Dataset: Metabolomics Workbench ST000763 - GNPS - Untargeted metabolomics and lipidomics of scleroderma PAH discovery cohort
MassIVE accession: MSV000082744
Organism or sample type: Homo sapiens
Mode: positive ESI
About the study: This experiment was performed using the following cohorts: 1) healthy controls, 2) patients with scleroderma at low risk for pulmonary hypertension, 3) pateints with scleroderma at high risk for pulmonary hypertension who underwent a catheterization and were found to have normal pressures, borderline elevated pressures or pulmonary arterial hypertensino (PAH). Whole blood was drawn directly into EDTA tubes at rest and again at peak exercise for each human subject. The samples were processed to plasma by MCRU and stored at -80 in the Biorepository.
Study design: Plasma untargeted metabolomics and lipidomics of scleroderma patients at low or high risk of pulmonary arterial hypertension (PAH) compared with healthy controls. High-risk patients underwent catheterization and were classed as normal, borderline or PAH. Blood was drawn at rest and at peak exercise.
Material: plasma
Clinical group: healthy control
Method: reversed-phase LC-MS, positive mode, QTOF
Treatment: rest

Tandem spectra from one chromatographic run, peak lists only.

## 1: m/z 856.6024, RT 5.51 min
m/z;int [%]
798.566;100
755.526;40
796.517;39
798.610;25
184.074;24
711.529;18
542.304;14
826.475;10
796.399;9
673.510;9
631.403;8
797.528;7
59.064;6
826.511;5
756.534;5
749.559;5
711.566;4
619.463;2

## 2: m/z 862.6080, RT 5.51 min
m/z;int [%]
804.552;100
862.601;26
777.518;12
184.072;11
585.524;11
845.545;4
718.453;2
845.521;2

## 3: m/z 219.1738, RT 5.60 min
m/z;int [%]
219.175;100
203.143;29
98.976;17
159.033;7
133.102;4
159.002;3
119.087;3
161.134;3
187.113;3
145.104;2
121.103;2
173.096;2
175.148;2
188.121;2
128.065;1
161.098;1
147.118;1
105.071;1
170.107;1
91.055;1
131.086;1
157.102;1

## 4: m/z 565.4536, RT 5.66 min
m/z;int [%]
565.457;100
489.393;56
59.064;17
429.373;15
478.196;9
550.409;4
548.329;4
505.436;3
509.180;3
548.409;2
547.506;2
177.089;2
191.144;2
133.084;1

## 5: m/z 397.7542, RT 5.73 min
m/z;int [%]
319.195;100
397.755;34
293.179;15
352.360;3
163.018;3
124.998;3
181.020;2

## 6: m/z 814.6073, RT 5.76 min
m/z;int [%]
756.552;100
814.602;22
184.073;12

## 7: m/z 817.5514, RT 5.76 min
m/z;int [%]
759.563;100
219.174;25
800.506;20
184.074;18
758.563;12
560.247;10
744.459;8
688.400;8
441.236;7
519.278;7
120.020;7
583.510;5
730.531;5
179.107;4
758.446;4
503.297;4
460.203;4
470.227;4
518.259;4
632.339;4
336.192;3
576.277;3

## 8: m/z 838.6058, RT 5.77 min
m/z;int [%]
780.551;100
838.604;21
184.073;11

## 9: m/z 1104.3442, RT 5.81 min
m/z;int [%]
703.576;100
1104.329;94
725.555;91
184.073;19
666.481;17
780.545;16
726.563;13
802.548;11
802.520;7
704.593;5
542.487;4
743.454;3
778.539;3
667.491;3

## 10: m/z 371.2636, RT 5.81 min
m/z;int [%]
371.265;100
362.256;40
162.946;33
264.268;15
118.917;7
222.017;6
252.155;6
184.079;5
239.145;5
311.184;3
265.251;3
256.258;3
86.095;3
118.927;2
136.922;2
129.056;2
121.099;1
104.110;1
136.932;1
86.100;1

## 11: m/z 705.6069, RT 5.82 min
m/z;int [%]
184.073;100
185.076;55
186.078;28
687.568;10
125.000;4
703.326;4

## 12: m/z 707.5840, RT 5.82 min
m/z;int [%]
707.585;100
184.073;18
186.077;12
185.076;9
187.082;3
689.574;1
705.584;1
188.085;1
703.589;1

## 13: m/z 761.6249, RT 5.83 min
m/z;int [%]
703.573;100
184.073;27
761.617;21

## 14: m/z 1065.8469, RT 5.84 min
m/z;int [%]
703.573;100
725.558;62
1065.841;45
184.074;17
666.478;14
542.486;6
704.566;2

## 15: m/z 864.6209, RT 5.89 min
m/z;int [%]
806.567;100
864.620;24
184.073;11

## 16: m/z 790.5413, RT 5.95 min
m/z;int [%]
790.545;100
369.352;33
404.390;12
607.469;9
731.458;8
184.074;6
627.537;3
605.541;3
752.576;2
751.573;2
628.544;2
764.460;1
703.574;1
502.331;1
649.521;1
585.483;1
645.472;1
782.579;1
747.021;1
601.497;1
729.579;1
693.497;1

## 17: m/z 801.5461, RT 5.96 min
m/z;int [%]
801.546;100
219.175;29
184.074;8
502.326;4
784.529;4
742.508;2
798.551;2
661.422;2
758.013;2
618.528;1
599.493;1
728.463;1
615.505;1
616.329;1
745.482;1
500.307;1
319.197;1
621.485;1

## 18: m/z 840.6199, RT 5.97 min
m/z;int [%]
782.567;100
840.616;26
184.074;11

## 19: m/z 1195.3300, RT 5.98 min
m/z;int [%]
1195.319;100
804.553;47
805.555;11
751.571;10
778.542;8
828.544;5
829.554;5
745.482;5
779.539;4
752.574;4
806.546;3
725.550;2
854.567;2
803.540;2
802.527;2
568.505;2
726.561;2
830.543;1
1165.249;1
692.497;1
621.493;1
816.555;1

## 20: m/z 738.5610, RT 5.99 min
m/z;int [%]
725.554;100
597.485;74
666.472;33
679.457;28
692.506;24
542.485;17
568.509;13
555.483;11
184.071;11
313.269;7
623.515;6
549.502;5
721.541;3
146.980;3
721.509;2
311.257;2

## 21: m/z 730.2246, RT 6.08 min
m/z;int [%]
184.073;100
185.077;13
727.571;4
712.579;3
124.999;2
705.590;2

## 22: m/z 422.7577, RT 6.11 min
m/z;int [%]
367.194;100
422.762;33
419.258;8
163.016;3
86.101;3
231.061;3
295.191;2

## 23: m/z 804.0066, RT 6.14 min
m/z;int [%]
782.568;100
783.572;78
184.074;54
784.572;35
745.476;19
621.486;19
185.077;6
758.561;2
599.494;2

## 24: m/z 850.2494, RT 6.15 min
m/z;int [%]
850.243;100
355.071;41
371.098;27
429.086;23
281.048;20
445.121;19
804.558;13
503.108;10
815.225;8
802.055;8
184.075;8
266.998;7
815.188;6
792.560;6
341.003;5
593.169;4
341.027;4
745.490;4
806.562;4
745.455;3
804.531;2
804.572;2

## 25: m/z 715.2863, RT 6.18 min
m/z;int [%]
184.073;100
574.483;68
185.088;23

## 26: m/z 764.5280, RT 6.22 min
m/z;int [%]
764.529;100
579.533;85
623.500;82

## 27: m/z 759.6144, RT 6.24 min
m/z;int [%]
184.072;100
185.075;39
757.147;17
125.000;11
184.961;6
86.098;5
497.342;4
184.856;4
496.339;3
576.506;2

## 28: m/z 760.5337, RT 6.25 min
m/z;int [%]
184.073;100
185.076;55
186.077;30
758.145;9
125.000;6
86.098;3
497.344;2

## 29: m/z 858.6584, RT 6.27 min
m/z;int [%]
184.073;100
758.567;75
759.570;73
841.606;7
823.596;4

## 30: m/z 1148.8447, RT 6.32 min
m/z;int [%]
780.551;100
1148.835;97
758.567;81
781.556;50
759.570;40
184.075;14
808.578;11
721.469;9
722.483;5
597.474;5
784.577;4
785.578;3
598.482;3
747.578;3

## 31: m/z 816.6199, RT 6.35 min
m/z;int [%]
758.568;100
184.073;19
675.534;7

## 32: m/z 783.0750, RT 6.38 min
m/z;int [%]
184.073;100
758.568;8
780.552;8
781.550;7
759.575;6
125.000;3
185.076;3

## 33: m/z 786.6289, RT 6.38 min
m/z;int [%]
184.073;100
185.076;51
186.078;25
784.078;8
125.000;5

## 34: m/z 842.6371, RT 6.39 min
m/z;int [%]
784.583;100
842.630;24
184.073;12

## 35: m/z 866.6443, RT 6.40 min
m/z;int [%]
808.580;100
184.073;10

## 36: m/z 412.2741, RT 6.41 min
m/z;int [%]
345.211;100
412.270;72
319.193;69
346.214;55
320.201;29
321.204;14
163.011;5
322.210;4
100.112;4
162.945;3
296.191;2
125.001;2
295.171;2

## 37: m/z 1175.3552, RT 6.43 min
m/z;int [%]
784.583;100
1175.350;78
785.589;45
806.562;42
807.566;36
758.570;32
808.576;30
782.557;26
780.547;22
781.553;19
759.566;17
184.074;15
786.591;13
760.569;5
623.505;3
748.490;3
783.573;3
746.576;3
746.549;3
747.495;3
747.546;2
747.587;2

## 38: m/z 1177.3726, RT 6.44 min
m/z;int [%]
784.582;100
785.586;98
786.591;29
184.072;13
806.570;2

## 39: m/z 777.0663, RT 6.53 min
m/z;int [%]
777.066;100
184.071;5
718.575;4
757.545;3
528.350;3
601.525;3
766.574;3
648.957;2
185.077;2
767.571;2
768.550;2
773.604;2
758.565;2
478.326;2
734.558;2
548.542;1
747.518;1
710.485;1
772.594;1
756.551;1
759.584;1
186.075;1

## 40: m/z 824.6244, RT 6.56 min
m/z;int [%]
766.572;100
184.073;25
185.076;3

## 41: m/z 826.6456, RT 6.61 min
m/z;int [%]
768.587;100
184.072;15

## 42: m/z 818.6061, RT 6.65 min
m/z;int [%]
818.604;100
760.582;48
184.073;21

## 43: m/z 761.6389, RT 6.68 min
m/z;int [%]
184.073;100
185.075;39
759.157;16
125.000;10
184.962;5
86.098;4
497.343;4
496.338;3
184.856;3
578.520;2

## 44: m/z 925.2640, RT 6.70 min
m/z;int [%]
925.265;100
371.099;17
503.120;9
429.097;9
446.120;9
890.242;9
372.107;9
355.068;8
356.067;8
281.055;7
890.214;6
430.094;6
342.013;5
794.584;5
445.115;4
794.629;3
355.052;2
430.073;2
794.609;2
267.993;2
429.073;2
372.086;2

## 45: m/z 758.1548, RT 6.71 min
m/z;int [%]
184.074;100
756.145;2
125.002;2

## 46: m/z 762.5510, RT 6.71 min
m/z;int [%]
184.073;100
185.076;53
186.078;26
760.154;8
125.000;6
86.098;2

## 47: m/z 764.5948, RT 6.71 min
m/z;int [%]
764.594;100
579.532;15
184.073;10
186.078;6
185.077;5
187.081;1
762.580;1

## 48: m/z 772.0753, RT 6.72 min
m/z;int [%]
760.584;100
761.584;87
184.073;83
772.076;21
723.490;16
724.501;11
599.502;10
185.077;9
600.500;7
578.514;4
577.514;3
478.336;3
125.000;3
146.983;2
769.143;2

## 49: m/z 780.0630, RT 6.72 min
m/z;int [%]
780.057;100
184.072;17
504.340;10
478.330;9
760.594;6
577.518;5
651.940;5
505.348;3
578.524;3
761.594;2
720.513;2
740.467;2
445.280;2
638.918;2
510.315;1
479.309;1
639.547;1
651.422;1
479.342;1
596.548;1
766.486;1
739.456;1

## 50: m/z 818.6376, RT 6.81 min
m/z;int [%]
184.074;100
810.598;80
760.585;55
506.360;4
502.336;3
759.522;3

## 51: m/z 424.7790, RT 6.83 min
m/z;int [%]
343.193;100
424.774;19
163.013;12
239.152;11
323.230;9

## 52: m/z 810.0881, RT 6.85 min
m/z;int [%]
184.073;100
786.599;5
808.579;4
808.001;3
787.602;3
810.085;3
125.000;3

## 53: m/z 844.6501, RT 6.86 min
m/z;int [%]
786.598;100
844.640;30
184.073;13

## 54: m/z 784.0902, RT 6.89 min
m/z;int [%]
184.073;100
185.077;7
125.001;3

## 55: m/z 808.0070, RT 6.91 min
m/z;int [%]
786.597;100
787.600;99
184.073;64
788.603;41
749.508;19
625.515;16
185.075;5
502.323;3
603.541;3
503.334;2
507.367;2

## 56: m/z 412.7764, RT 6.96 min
m/z;int [%]
319.195;100
412.778;46
323.223;11
163.010;3
86.100;3

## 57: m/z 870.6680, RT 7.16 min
m/z;int [%]
812.613;100
870.662;27
184.072;10

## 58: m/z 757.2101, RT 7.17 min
m/z;int [%]
184.071;100
615.572;28
185.076;11
616.583;7

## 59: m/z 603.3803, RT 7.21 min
m/z;int [%]
88.112;100
88.124;80
89.121;60
335.182;39

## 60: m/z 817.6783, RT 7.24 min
m/z;int [%]
759.636;100
184.073;97
761.584;36
759.575;28
758.602;19
634.605;18
655.599;13
465.344;12
185.076;6
758.519;5
579.530;5
730.565;5
788.098;5
186.084;3

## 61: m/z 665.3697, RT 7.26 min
m/z;int [%]
623.322;100
665.365;49
567.252;31
605.312;24
567.278;16
215.140;10
361.094;9
279.117;8
159.081;8
271.202;7
259.074;6
297.129;5
511.193;5
353.182;5
241.057;4
549.252;4
241.068;3
511.208;2

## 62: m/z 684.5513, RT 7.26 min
m/z;int [%]
684.548;100
667.529;60
387.290;30
649.512;25
337.273;22
625.326;9
389.305;7
313.254;7
624.312;7
649.535;6
215.145;5
363.284;4
575.488;4
131.088;4
201.165;3
123.117;3
175.150;2
161.142;2

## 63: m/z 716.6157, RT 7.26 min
m/z;int [%]
339.289;100
716.607;53
378.280;36
414.285;26
327.290;20
506.358;18
321.213;17
100.113;16
575.563;14
184.072;11
390.279;9
609.237;9
507.355;8
413.807;7
575.526;7
356.972;6
413.788;5
369.346;4
323.222;4
67.060;4
698.544;3
71.092;3
